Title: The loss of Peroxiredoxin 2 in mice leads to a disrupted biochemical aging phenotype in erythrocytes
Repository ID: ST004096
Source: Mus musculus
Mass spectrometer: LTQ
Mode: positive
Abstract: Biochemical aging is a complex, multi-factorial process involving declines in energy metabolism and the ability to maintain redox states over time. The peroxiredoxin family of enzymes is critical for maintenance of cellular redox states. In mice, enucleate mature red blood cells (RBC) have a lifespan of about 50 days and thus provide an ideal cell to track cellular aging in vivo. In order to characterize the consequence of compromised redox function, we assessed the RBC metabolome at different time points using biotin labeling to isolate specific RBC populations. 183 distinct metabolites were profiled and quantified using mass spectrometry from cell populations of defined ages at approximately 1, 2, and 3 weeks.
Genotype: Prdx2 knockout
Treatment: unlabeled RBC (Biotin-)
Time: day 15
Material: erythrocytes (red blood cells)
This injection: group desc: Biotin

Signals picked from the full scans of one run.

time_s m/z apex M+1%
73 526.9 2.1e4 -
73 224.0 1.8e4 -
73 744.0 1.2e4 -
73 197.0 2.4e4 -
73 209.2 1.7e4 -
73 179.0 1.4e4 -
74 697.0 2.2e4 35
75 114.2 3.5e4 -
75 371.1 1.3e4 -
75 256.1 1.3e4 -
75 209.9 5.3e4 -
75 247.1 2.0e4 -
75 158.2 1.4e4 -
75 189.0 1.3e4 -
75 181.1 6.1e4 -
75 394.4 2.3e4 -
75 103.2 2.0e4 -
75 406.1 1.0e4 44
76 654.3 1.4e4 53
76 193.1 1.1e4 -
76 348.2 1.1e4 -
76 344.1 3.1e4 26
76 180.1 2.8e4 -
76 121.1 2.7e4 -
76 328.9 1.7e4 -
76 369.3 1.2e4 -
76 307.4 1.1e4 -
77 168.1 5.0e4 -
77 391.0 1.8e4 -
77 211.0 1.2e4 -
77 323.3 9.6e3 -
77 234.1 3.1e4 -
77 276.1 2.3e4 -
77 278.3 1.2e4 -
77 277.1 9.0e3 -
78 129.1 5.4e4 -
78 360.1 5.3e4 20
78 290.1 4.7e4 29
78 145.1 3.0e4 -
78 470.1 2.6e4 21
